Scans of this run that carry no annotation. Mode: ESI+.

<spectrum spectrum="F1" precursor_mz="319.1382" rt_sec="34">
<mz>89.060 90.060 158.119 171.018 217.113 221.912 225.092 231.079 244.112 261.135 299.100 309.051 317.120 319.138</mz>
<intensity>1.87 1.91 2.77 1.83 1.87 1.66 2.21 2.51 1.87 5.49 1.91 2.26 2.00 100.00</intensity>
</spectrum>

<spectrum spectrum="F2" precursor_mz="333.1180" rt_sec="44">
<mz>92.061 113.966 150.969 174.153 178.138 203.076 252.982 275.110 290.789 308.057 317.122 331.156 331.190 333.116</mz>
<intensity>3.59 3.92 4.00 3.43 4.00 3.43 3.43 11.52 3.92 3.76 3.59 3.92 7.19 100.00</intensity>
</spectrum>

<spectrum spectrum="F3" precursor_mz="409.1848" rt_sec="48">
<mz>179.012 269.185 283.091 349.183 350.186 368.016 393.213 407.078 407.187 409.185</mz>
<intensity>2.35 2.25 2.44 12.88 2.64 2.55 2.10 2.25 100.00 51.95</intensity>
</spectrum>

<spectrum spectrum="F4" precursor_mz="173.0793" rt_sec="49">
<mz>88.957 122.023 125.988 127.043 128.069 129.096 132.047 140.883 146.063 150.017 154.122 154.963 167.952 173.081</mz>
<intensity>9.85 12.24 15.53 12.84 9.55 9.55 12.24 18.51 11.94 11.64 8.36 10.15 15.53 100.00</intensity>
</spectrum>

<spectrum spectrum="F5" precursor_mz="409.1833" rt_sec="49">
<mz>118.947 215.017 219.071 248.153 256.801 338.997 349.189 357.236 363.164 364.138 365.148 389.167 407.191 409.183</mz>
<intensity>2.03 1.92 2.29 2.29 1.97 2.29 7.69 2.60 1.92 1.97 1.97 2.49 88.33 100.00</intensity>
</spectrum>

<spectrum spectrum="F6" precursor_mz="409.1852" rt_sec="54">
<mz>166.060 207.054 277.096 349.179 361.193 365.146 407.109 407.189 409.185</mz>
<intensity>2.55 3.45 2.36 7.84 2.27 3.59 2.36 100.00 53.08</intensity>
</spectrum>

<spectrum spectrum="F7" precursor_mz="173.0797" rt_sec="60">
<mz>84.957 85.065 86.095 92.969 102.972 122.971 127.090 131.977 132.005 132.982 146.996 150.013 156.104 173.081</mz>
<intensity>9.34 7.83 7.32 8.33 9.34 9.85 9.85 10.61 10.35 7.32 9.85 21.46 8.84 100.00</intensity>
</spectrum>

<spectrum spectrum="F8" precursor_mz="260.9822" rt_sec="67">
<mz>95.046 116.069 122.037 132.972 174.004 175.963 183.960 203.960 228.961 245.114 254.077 259.112 259.174 260.983</mz>
<intensity>8.37 14.21 16.49 13.45 8.37 18.27 11.42 31.47 12.44 8.63 8.12 27.15 10.66 100.00</intensity>
</spectrum>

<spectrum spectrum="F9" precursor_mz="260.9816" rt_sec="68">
<mz>75.026 94.044 130.034 146.063 175.963 189.997 195.028 201.961 203.959 227.038 239.003 258.986 259.106 260.983</mz>
<intensity>8.14 7.74 8.33 7.93 13.10 8.93 7.93 13.29 26.98 9.12 7.93 21.42 19.45 100.00</intensity>
</spectrum>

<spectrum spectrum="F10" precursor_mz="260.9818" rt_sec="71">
<mz>85.065 113.967 120.084 174.074 175.969 186.100 203.961 219.974 224.904 244.063 254.979 255.986 259.117 260.983</mz>
<intensity>9.64 9.40 8.67 14.94 11.57 8.92 33.50 15.66 9.88 9.88 9.40 10.85 26.03 100.00</intensity>
</spectrum>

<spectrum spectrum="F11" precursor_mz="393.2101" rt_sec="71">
<mz>112.953 120.081 129.068 164.012 180.917 215.144 264.842 318.067 324.748 329.185 342.093 347.180 391.190 393.210</mz>
<intensity>1.44 1.58 1.76 1.44 1.36 1.87 1.47 1.44 1.69 1.44 1.47 3.45 1.80 100.00</intensity>
</spectrum>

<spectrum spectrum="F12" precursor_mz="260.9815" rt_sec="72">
<mz>88.950 115.063 116.069 120.081 136.885 148.955 180.069 198.024 203.961 210.013 222.970 258.985 259.112 260.980</mz>
<intensity>8.06 8.98 12.21 12.90 13.37 7.37 8.06 9.91 58.54 7.60 8.98 15.21 10.37 100.00</intensity>
</spectrum>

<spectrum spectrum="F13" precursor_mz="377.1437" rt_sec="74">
<mz>106.045 131.089 159.015 173.052 182.002 253.057 261.128 301.136 319.138 335.159 336.063 353.197 355.195 377.143</mz>
<intensity>3.45 4.35 3.35 4.35 3.35 3.54 3.81 3.54 14.60 3.54 4.08 4.90 10.16 100.00</intensity>
</spectrum>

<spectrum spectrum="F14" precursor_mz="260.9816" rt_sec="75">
<mz>87.045 122.036 123.041 135.045 156.084 173.966 187.968 189.027 196.093 201.965 203.963 252.038 259.117 260.980</mz>
<intensity>6.96 20.31 21.08 9.28 7.54 7.54 7.35 6.96 7.35 14.70 24.56 8.70 22.44 100.00</intensity>
</spectrum>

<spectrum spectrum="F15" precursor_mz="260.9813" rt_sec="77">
<mz>121.068 128.963 163.034 175.962 190.129 191.034 201.961 203.962 216.041 229.930 234.034 250.037 259.096 260.980</mz>
<intensity>6.19 5.73 7.59 18.88 7.59 5.42 6.35 34.84 6.04 5.73 7.12 6.96 7.89 100.00</intensity>
</spectrum>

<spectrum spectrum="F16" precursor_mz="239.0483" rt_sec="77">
<mz>89.062 97.970 113.954 113.967 131.975 149.068 172.005 176.055 193.019 198.030 205.931 211.028 216.031 221.133</mz>
<intensity>19.67 14.70 9.48 14.22 10.42 12.79 10.19 8.53 19.43 9.95 9.00 19.43 100.00 10.42</intensity>
</spectrum>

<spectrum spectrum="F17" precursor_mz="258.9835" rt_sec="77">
<mz>85.066 94.044 122.036 160.045 173.974 175.965 195.036 195.965 201.964 203.962 204.077 231.026 240.126 258.981</mz>
<intensity>18.27 12.79 25.59 9.14 8.62 10.97 9.14 8.09 47.51 14.36 14.88 9.14 8.87 100.00</intensity>
</spectrum>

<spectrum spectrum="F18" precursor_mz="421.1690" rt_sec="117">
<mz>115.059 128.970 182.992 277.122 312.161 328.114 335.164 344.813 356.028 363.165 375.220 381.960 400.321 421.169</mz>
<intensity>5.00 2.65 2.73 3.03 3.86 2.80 2.80 3.10 3.10 18.32 17.19 4.85 3.03 100.00</intensity>
</spectrum>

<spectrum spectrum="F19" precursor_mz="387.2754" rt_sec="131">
<mz>87.044 89.060 103.041 107.068 133.087 177.113 178.123 205.132 206.135 223.144 369.163 371.226 372.235 385.206</mz>
<intensity>4.52 4.66 6.03 2.31 12.72 4.55 10.77 100.00 6.36 2.28 2.28 14.09 2.24 3.00</intensity>
</spectrum>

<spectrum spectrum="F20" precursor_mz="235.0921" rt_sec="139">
<mz>116.962 132.958 134.975 147.036 160.052 174.078 179.001 181.065 204.075 205.014 212.083 213.076 223.029 235.092</mz>
<intensity>14.07 15.11 26.83 26.32 17.47 10.49 34.84 12.74 18.81 31.96 12.54 14.07 11.61 100.00</intensity>
</spectrum>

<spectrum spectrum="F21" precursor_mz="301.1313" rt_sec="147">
<mz>89.060 116.963 134.977 146.043 147.040 159.053 160.046 179.001 182.058 204.074 205.019 235.092 249.044 301.134</mz>
<intensity>46.00 33.37 31.62 29.88 98.00 33.13 53.76 100.00 74.12 78.12 63.87 29.13 54.98 55.76</intensity>
</spectrum>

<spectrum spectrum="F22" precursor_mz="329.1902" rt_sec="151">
<mz>89.061 90.063 133.087 134.093 144.078 166.092 175.093 177.114 178.116 188.106 221.140 239.150 283.174 329.190</mz>
<intensity>100.00 8.64 73.83 8.54 29.96 30.44 7.28 29.96 6.08 4.19 17.49 6.92 10.89 6.13</intensity>
</spectrum>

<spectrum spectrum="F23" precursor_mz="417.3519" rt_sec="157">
<mz>87.067 89.083 90.087 102.096 107.099 124.114 133.122 144.116 155.141 166.135 177.160 188.153 221.199 283.250</mz>
<intensity>6.96 100.00 6.47 5.95 5.22 7.82 64.21 20.30 6.60 15.77 31.62 10.38 8.38 5.36</intensity>
</spectrum>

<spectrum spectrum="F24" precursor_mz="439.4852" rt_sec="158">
<mz>80.097 87.090 89.107 102.122 124.146 133.157 134.160 144.154 155.182 166.179 177.206 188.203 221.256 283.323</mz>
<intensity>6.14 5.91 100.00 6.81 9.10 65.28 6.71 26.32 9.56 19.67 32.91 7.86 9.56 5.05</intensity>
</spectrum>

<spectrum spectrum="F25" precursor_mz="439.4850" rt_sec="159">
<mz>80.097 87.090 89.107 102.122 107.128 124.145 133.156 144.154 155.182 166.178 177.205 188.203 221.256 437.457</mz>
<intensity>10.17 13.78 100.00 8.91 7.25 8.40 79.83 28.22 11.72 20.69 50.78 10.12 13.76 8.14</intensity>
</spectrum>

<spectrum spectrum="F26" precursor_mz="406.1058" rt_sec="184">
<mz>78.033 80.049 96.044 106.029 107.033 124.040 125.044 229.063 406.106</mz>
<intensity>17.80 2.55 3.04 70.07 3.33 100.00 3.96 3.40 14.47</intensity>
</spectrum>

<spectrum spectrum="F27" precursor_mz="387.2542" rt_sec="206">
<mz>97.066 109.064 119.087 145.103 147.119 187.149 323.237 324.240 333.222 351.233 352.235 369.244 370.245 387.249</mz>
<intensity>13.76 8.75 6.41 6.27 13.11 5.11 46.29 7.88 6.35 24.96 8.28 100.00 19.67 50.59</intensity>
</spectrum>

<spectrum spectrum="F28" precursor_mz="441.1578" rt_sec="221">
<mz>95.049 95.086 203.025 226.028 227.037 232.018 271.056 284.063 285.076 304.076 331.033 361.106 432.024 438.035</mz>
<intensity>35.64 75.00 39.89 53.71 46.80 37.77 46.80 39.36 42.02 35.64 36.18 100.00 38.82 36.18</intensity>
</spectrum>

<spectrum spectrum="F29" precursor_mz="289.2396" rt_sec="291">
<mz>81.069 85.101 89.061 95.086 97.103 99.116 109.100 183.173 227.202 228.205 240.269 252.270 270.281 271.284</mz>
<intensity>2.60 5.79 3.97 3.13 3.13 2.06 3.22 8.38 100.00 18.70 9.54 4.97 42.14 8.38</intensity>
</spectrum>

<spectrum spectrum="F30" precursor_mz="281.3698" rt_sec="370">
<mz>81.104 95.128 109.149 119.142 133.162 135.178 139.174 147.180 153.191 165.201 167.214 179.220 193.247 207.264</mz>
<intensity>43.65 100.00 29.10 65.04 82.03 29.71 29.10 81.45 31.88 44.90 60.99 37.77 26.64 52.93</intensity>
</spectrum>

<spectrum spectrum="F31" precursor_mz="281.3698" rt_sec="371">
<mz>81.105 91.094 93.111 95.126 105.117 107.132 109.149 133.160 135.177 147.181 175.226 179.221 189.245 207.262</mz>
<intensity>100.00 31.05 27.12 79.59 25.32 23.36 59.47 37.92 38.06 36.11 44.43 42.48 25.66 23.21</intensity>
</spectrum>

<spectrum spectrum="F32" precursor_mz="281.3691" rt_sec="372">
<mz>79.088 81.105 95.124 107.130 109.148 119.137 121.157 137.155 147.178 149.195 151.177 161.203 165.200 179.223</mz>
<intensity>24.52 87.30 80.18 23.41 100.00 20.94 24.52 30.30 25.61 22.31 23.96 28.66 50.68 23.69</intensity>
</spectrum>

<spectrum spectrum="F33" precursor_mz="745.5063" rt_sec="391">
<mz>133.086 171.138 172.142 227.202 228.205 311.295 312.299 313.302 601.393 725.537 741.553 742.564 743.572 745.506</mz>
<intensity>1.01 3.63 1.72 4.15 2.43 19.08 6.13 0.73 0.91 0.80 1.51 3.13 0.92 100.00</intensity>
</spectrum>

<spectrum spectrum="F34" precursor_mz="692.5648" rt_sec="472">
<mz>95.085 171.139 199.168 227.202 228.204 255.232 256.237 283.263 284.265 367.355 368.358 414.304 552.532 692.567</mz>
<intensity>6.56 39.16 14.09 92.43 9.34 7.48 5.62 32.06 7.87 32.28 9.89 6.88 6.67 100.00</intensity>
</spectrum>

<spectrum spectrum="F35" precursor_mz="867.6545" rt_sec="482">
<mz>98.984 171.139 199.171 227.202 228.205 255.233 256.238 283.264 284.271 311.297 359.279</mz>
<intensity>8.62 4.71 6.77 100.00 12.49 97.71 14.82 7.63 2.08 7.71 2.43</intensity>
</spectrum>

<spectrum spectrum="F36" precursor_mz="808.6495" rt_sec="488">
<mz>171.139 172.141 175.136 199.171 227.202 228.207 233.174 255.232 256.238 283.266 311.296 312.299 313.297 808.650</mz>
<intensity>33.13 4.63 2.06 3.41 24.61 3.58 1.49 24.34 2.37 2.40 37.30 6.84 1.47 100.00</intensity>
</spectrum>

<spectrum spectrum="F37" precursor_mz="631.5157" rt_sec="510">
<mz>199.171 227.202 228.205 255.233 256.237 283.266</mz>
<intensity>3.70 100.00 15.83 97.66 16.38 3.77</intensity>
</spectrum>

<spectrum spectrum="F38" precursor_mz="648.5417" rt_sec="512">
<mz>95.084 199.171 200.175 227.201 228.208 255.233 256.235 264.274 283.264 284.265 425.286 628.604 629.598 648.541</mz>
<intensity>5.25 18.13 4.12 90.14 15.41 100.00 19.52 5.33 21.89 3.31 3.10 9.34 3.10 12.62</intensity>
</spectrum>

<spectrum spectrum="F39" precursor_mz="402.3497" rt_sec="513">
<mz>108.058 121.065 123.045 136.051 137.060 138.066 149.096 150.068 163.077 177.093 191.107 205.120 400.375 402.349</mz>
<intensity>2.80 4.39 1.50 10.53 40.75 9.37 2.02 7.98 5.51 30.20 2.82 1.68 2.26 100.00</intensity>
</spectrum>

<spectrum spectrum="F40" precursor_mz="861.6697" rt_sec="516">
<mz>227.202 228.207 309.281 310.285 311.291 353.306 857.634 858.638 859.647</mz>
<intensity>100.00 13.90 67.58 14.81 4.10 2.24 32.20 22.07 7.95</intensity>
</spectrum>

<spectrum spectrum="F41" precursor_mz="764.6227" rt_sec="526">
<mz>85.102 117.090 199.170 227.201 228.206 255.233 256.237 283.264 284.267 285.268 311.296 312.299 764.625</mz>
<intensity>2.05 2.17 16.14 100.00 13.10 37.38 6.12 99.71 23.33 2.60 19.26 2.25 54.39</intensity>
</spectrum>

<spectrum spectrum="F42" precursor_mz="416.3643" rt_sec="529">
<mz>123.081 135.080 138.068 149.097 150.068 151.076 152.081 163.113 164.083 173.097 177.092 191.108 205.121 416.366</mz>
<intensity>10.06 6.90 2.14 4.38 14.09 100.00 10.86 4.33 2.12 3.52 9.48 17.65 4.40 96.53</intensity>
</spectrum>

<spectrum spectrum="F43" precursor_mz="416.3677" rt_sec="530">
<mz>95.086 122.074 123.082 135.082 150.069 151.077 152.083 176.085 177.092 191.108 192.110 205.125 414.389 416.367</mz>
<intensity>1.30 2.35 5.13 1.72 11.70 59.91 6.64 1.56 4.25 10.25 1.22 3.12 1.22 100.00</intensity>
</spectrum>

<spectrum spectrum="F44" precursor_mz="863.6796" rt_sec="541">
<mz>227.201 228.204 255.233 256.235 283.265 284.268 311.295 312.298 313.303 431.189 533.251</mz>
<intensity>100.00 14.93 55.96 9.06 54.98 8.80 83.40 17.36 2.53 2.11 2.41</intensity>
</spectrum>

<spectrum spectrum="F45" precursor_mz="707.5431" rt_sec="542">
<mz>227.203 228.204 283.264 309.284 357.277 704.505 704.555 704.603 705.551 705.606 707.544</mz>
<intensity>1.25 1.28 0.83 0.94 0.63 0.60 1.32 2.24 1.28 1.68 100.00</intensity>
</spectrum>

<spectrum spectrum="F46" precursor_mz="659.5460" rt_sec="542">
<mz>145.100 199.170 200.173 227.201 228.203 255.232 256.236 283.264 284.267 285.271 310.259 311.295 355.266 356.268</mz>
<intensity>3.28 11.80 3.87 100.00 16.64 39.89 5.71 83.25 22.19 3.00 6.37 11.49 4.15 5.96</intensity>
</spectrum>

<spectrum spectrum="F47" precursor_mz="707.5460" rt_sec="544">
<mz>124.089 190.127 227.204 228.205 245.118 283.271 304.157 311.289 350.168 434.296 462.283 704.555 705.550 707.544</mz>
<intensity>2.08 2.98 3.59 1.43 1.23 2.38 2.05 1.51 2.08 1.97 3.29 5.51 2.98 100.00</intensity>
</spectrum>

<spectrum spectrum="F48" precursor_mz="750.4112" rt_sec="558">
<mz>147.117 175.117 191.148 219.094 271.081 283.264 331.147 333.069 693.346 709.383 710.388 711.380 712.388 713.386</mz>
<intensity>3.64 4.79 3.28 4.93 3.19 6.02 5.09 3.55 7.73 100.00 39.70 28.64 14.72 4.93</intensity>
</spectrum>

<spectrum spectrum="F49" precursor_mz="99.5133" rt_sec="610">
<mz>74.938 85.947 87.004 88.004 94.966 96.011 97.011 98.007</mz>
<intensity>6.05 4.84 34.89 28.32 7.08 39.04 100.00 6.05</intensity>
</spectrum>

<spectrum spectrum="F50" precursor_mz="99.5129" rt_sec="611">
<mz>79.000 87.005 88.005 89.003 90.947 96.011 97.010 97.074 98.007</mz>
<intensity>3.65 34.35 20.42 2.85 3.89 56.20 100.00 2.61 16.37</intensity>
</spectrum>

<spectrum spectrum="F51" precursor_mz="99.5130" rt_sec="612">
<mz>78.998 87.004 87.045 88.004 89.004 90.948 92.951 96.010 97.010 97.106 98.007</mz>
<intensity>2.13 53.91 2.31 22.40 3.27 3.45 2.68 90.28 100.00 2.27 14.28</intensity>
</spectrum>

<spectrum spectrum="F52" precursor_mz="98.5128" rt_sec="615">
<mz>86.006 87.005 87.073 90.001 90.948 95.013 95.028 96.010 97.009</mz>
<intensity>9.87 94.14 4.81 3.77 21.69 8.96 6.75 100.00 50.78</intensity>
</spectrum>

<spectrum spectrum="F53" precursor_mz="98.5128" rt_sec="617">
<mz>77.998 86.007 87.004 88.950 90.950 95.009 95.981 96.010</mz>
<intensity>5.91 14.42 92.24 4.44 6.10 19.04 9.98 100.00</intensity>
</spectrum>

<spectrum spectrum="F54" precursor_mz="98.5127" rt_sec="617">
<mz>86.008 87.005 89.116 90.948 95.009 96.010 97.011</mz>
<intensity>39.31 100.00 11.58 16.85 21.06 89.84 27.71</intensity>
</spectrum>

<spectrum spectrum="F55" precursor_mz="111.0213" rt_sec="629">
<mz>77.999 87.005 96.010 99.014 102.958 103.973 106.014 107.014 108.018</mz>
<intensity>10.85 93.26 100.00 45.31 3.67 3.52 5.57 5.87 10.85</intensity>
</spectrum>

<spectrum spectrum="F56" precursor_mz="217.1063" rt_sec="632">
<mz>79.052 113.966 131.949 132.959 135.952 142.967 153.940 157.982 170.923 178.898 188.924 193.006 193.986 217.107</mz>
<intensity>13.07 25.17 10.46 12.09 10.46 13.40 10.13 13.72 10.78 13.07 10.78 14.05 16.66 100.00</intensity>
</spectrum>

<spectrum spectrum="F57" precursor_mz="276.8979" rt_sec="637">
<mz>127.865 151.918 168.928 169.933 183.916 201.923 203.941 211.930 213.889 213.925 215.901 231.933 234.942 236.939</mz>
<intensity>24.30 31.08 24.71 53.37 35.45 44.21 64.55 27.49 41.04 100.00 27.49 62.16 23.11 34.25</intensity>
</spectrum>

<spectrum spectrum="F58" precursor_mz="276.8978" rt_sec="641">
<mz>167.918 168.930 169.935 183.912 185.930 196.906 197.893 198.898 213.887 213.924 231.933 232.942 253.880 276.897</mz>
<intensity>31.57 24.56 22.80 28.96 55.71 25.44 28.52 25.88 36.40 100.00 72.80 21.92 37.72 25.44</intensity>
</spectrum>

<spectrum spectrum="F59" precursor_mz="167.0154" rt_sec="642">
<mz>84.961 102.971 103.980 105.968 107.973 120.983 125.986 135.983 137.964 140.952 142.966 143.998 146.971 162.011</mz>
<intensity>100.00 10.70 6.27 5.17 5.17 9.59 4.98 8.67 8.12 4.98 6.64 6.64 12.18 6.27</intensity>
</spectrum>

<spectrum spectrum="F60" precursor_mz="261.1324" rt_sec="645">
<mz>201.886 205.989 236.910 237.975 243.232 259.118 261.133</mz>
<intensity>7.04 10.37 13.71 11.11 4.82 35.94 100.00</intensity>
</spectrum>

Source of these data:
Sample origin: Homo sapiens
Instrument: maXis
Preparation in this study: Fecal swabs extracted in 90% ethanol with sonication, dried and resuspended; reverse-phase C18 UHPLC with water/acetonitrile and 0.1% formic acid, Bruker Impact HD qTOF, data-dependent MS/MS.
Material: feces (swab extract)
Extract: 90% ethanol
Project: AMG 500 09202016
